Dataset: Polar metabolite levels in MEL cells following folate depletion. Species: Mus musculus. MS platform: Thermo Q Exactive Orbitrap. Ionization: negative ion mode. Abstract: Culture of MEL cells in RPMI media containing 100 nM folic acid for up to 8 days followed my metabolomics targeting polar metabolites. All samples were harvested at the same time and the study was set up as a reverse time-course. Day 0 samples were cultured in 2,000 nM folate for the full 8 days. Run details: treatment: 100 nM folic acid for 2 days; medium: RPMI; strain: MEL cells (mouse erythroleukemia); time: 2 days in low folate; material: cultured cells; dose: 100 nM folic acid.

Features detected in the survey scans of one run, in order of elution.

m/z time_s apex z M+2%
233.031 551 2.1e5 - -
337.042 551 2.1e5 - -
153.017 551 2.0e5 - -
406.045 551 1.8e5 - -
116.960 551 1.7e5 - -
115.040 551 1.6e5 - -
102.056 551 1.4e5 - -
327.132 551 1.4e5 - -
129.025 551 1.1e5 - -
115.077 551 9.5e4 - -
162.041 551 9.3e4 - -
166.023 551 8.8e4 - -
169.099 551 8.2e4 - -
368.039 551 8.2e4 - -
185.082 551 6.5e4 - -
128.983 551 5.7e4 - -
363.075 553 5.5e5 - -
698.084 553 5.1e5 - -
842.174 553 4.5e5 - -
325.126 553 3.7e5 - -
130.088 553 3.6e5 - -
684.090 553 2.3e5 - -
576.033 553 2.3e5 - -
220.029 553 1.5e5 - -
281.016 553 1.3e5 - -
294.180 553 1.1e5 - -
692.118 553 1.1e5 - -
136.041 553 8.1e4 - -
101.061 553 7.8e4 - -
167.044 556 5.9e5 - -
73.570 556 4.8e5 - -
73.569 556 3.7e5 - -
854.137 556 3.5e5 - -
121.030 556 3.4e5 - -
134.048 556 1.5e5 - -
83.014 558 4.9e5 - -
386.067 558 3.5e5 - -
515.234 563 5.3e4 - -
501.218 568 5.6e4 1 -
506.054 577 4.3e4 1 -
507.097 582 3.2e4 - -
218.036 592 5.9e5 - -
338.074 592 4.1e5 - -
95.962 592 3.2e5 - -
110.025 592 2.8e5 - -
514.113 593 6.3e4 - -
512.180 593 4.0e4 - -
507.079 594 2.8e5 1 -
360.026 596 5.2e5 - -
558.067 596 5.0e5 - -
175.051 596 4.8e5 - -
88.004 596 4.7e5 - -
130.088 596 4.0e5 - -
345.065 596 4.0e5 - -
83.014 596 3.5e5 - -
98.025 596 3.2e5 - -
184.002 596 2.4e5 - -
72.993 596 2.2e5 - -
253.003 599 3.6e5 - -
121.030 599 3.4e5 - -
116.036 599 2.2e5 - -
343.093 601 3.8e5 - -
349.027 601 3.3e5 - -
98.967 601 3.1e5 - -
278.003 601 2.9e5 - -
443.106 601 2.3e5 - -
175.012 603 5.8e5 - -
308.063 603 5.2e5 - -
334.127 603 5.2e5 - -
114.020 603 3.3e5 - -
350.050 603 3.2e5 - -
491.130 603 3.2e5 - -
114.056 603 2.9e5 - -
301.066 603 2.5e5 - -
437.021 603 2.5e5 - -
130.051 603 1.9e5 - -
230.983 603 1.8e5 - -
228.997 603 1.7e5 - -
510.160 603 8.5e4 1 -
84.009 605 6.2e5 - -
171.007 605 5.9e5 - -
187.988 605 3.4e5 - -
193.024 605 3.3e5 - -
315.097 605 3.0e5 - -
341.110 605 2.6e5 - -
189.005 605 2.1e5 - -
237.125 605 1.7e5 - -
305.053 605 1.6e5 - -
501.218 605 7.4e4 - -
517.142 605 5.1e4 - -
175.086 608 5.2e5 - -
392.053 608 3.8e5 - -
466.003 608 2.2e5 - -
142.051 608 1.5e5 - -
506.092 608 1.3e5 - -
127.898 608 1.2e5 - -
110.985 608 1.2e5 - -
515.233 608 6.4e4 - -
300.050 610 5.5e5 - -
95.980 610 4.9e5 - -
663.136 610 3.9e5 - -
166.055 610 3.5e5 - -
75.009 610 3.1e5 - -
535.071 610 2.8e5 - -
247.049 610 2.1e5 - -
393.015 610 2.1e5 - -
127.999 610 2.0e5 - -
644.144 610 1.9e5 - -
283.265 610 1.5e5 - -
88.988 610 1.4e5 - -
696.159 610 1.4e5 - -
259.023 610 1.3e5 - -
448.006 610 1.1e5 - -
675.124 612 5.6e5 - -
78.959 612 3.7e5 - -
168.025 612 3.5e5 - -
161.010 612 3.0e5 - -
192.991 612 2.9e5 - -
520.123 612 2.7e5 - -
256.024 612 2.0e5 - -
298.071 612 1.9e5 - -
138.981 612 1.9e5 - -
200.025 612 1.6e5 - -
447.992 612 1.2e5 - -
443.142 612 8.5e4 - -
415.035 612 8.3e4 - -
115.077 612 8.1e4 - -
112.041 612 7.9e4 - -
470.083 614 4.1e5 - -
489.078 614 3.3e5 - -
135.971 614 2.1e5 - -
944.146 614 1.9e5 - -
129.056 614 1.8e5 - -
529.083 614 1.7e5 - -
632.117 614 1.7e5 - -
429.060 614 1.4e5 - -
115.040 614 1.2e5 - -
113.036 614 1.1e5 - -
144.067 614 8.4e4 - -
509.084 614 4.6e4 - -
516.239 614 3.2e4 - -
323.030 617 4.1e5 - -
243.099 617 3.4e5 - -
119.035 617 3.2e5 - -
73.030 617 2.3e5 - -
394.053 617 2.2e5 - -
349.043 617 2.1e5 - -
322.046 617 2.0e5 - -
323.063 617 1.6e5 - -
387.069 617 1.6e5 - -
111.020 617 1.4e5 - -
316.033 617 1.4e5 - -
201.017 617 1.3e5 - -
143.047 617 1.2e5 - -
158.083 617 1.2e5 - -
804.094 617 1.1e5 - -
122.025 617 9.5e4 - -
124.041 617 7.1e4 - -
441.181 617 5.5e4 - -
507.055 618 1.1e5 1 -
628.061 619 5.7e5 1 -
218.031 619 4.5e5 - -
331.049 619 3.5e5 - -
306.068 619 2.9e5 - -
164.057 619 2.6e5 - -
644.027 619 1.5e5 - -
120.030 619 1.5e5 - -
290.089 619 1.3e5 - -
234.026 619 1.3e5 - -
114.937 619 1.1e5 - -
330.053 619 9.2e4 - -
280.105 619 8.9e4 - -
143.035 619 7.1e4 - -
502.221 619 6.0e4 - -
379.030 621 5.6e5 - -
246.969 621 2.5e5 - -
377.014 621 2.1e5 - -
392.038 621 1.9e5 - -
423.001 621 1.6e5 - -
190.973 621 1.3e5 - -
172.026 621 1.1e5 - -
289.021 621 1.0e5 - -
406.033 621 1.0e5 - -
710.054 621 8.8e4 - -
76.970 624 3.8e5 - -
96.978 624 3.1e5 - -
382.552 624 2.9e5 - -
432.560 624 2.1e5 2 -
489.995 624 1.7e5 - -
232.925 624 1.3e5 - -
203.068 624 1.3e5 - -
425.039 624 1.2e5 - -
254.698 624 1.1e5 - -
233.079 624 1.0e5 - -
208.019 624 9.3e4 - -
511.964 624 9.3e4 - -
112.012 624 8.7e4 - -
356.977 624 8.5e4 - -
185.082 624 7.3e4 - -
137.025 624 6.4e4 - -
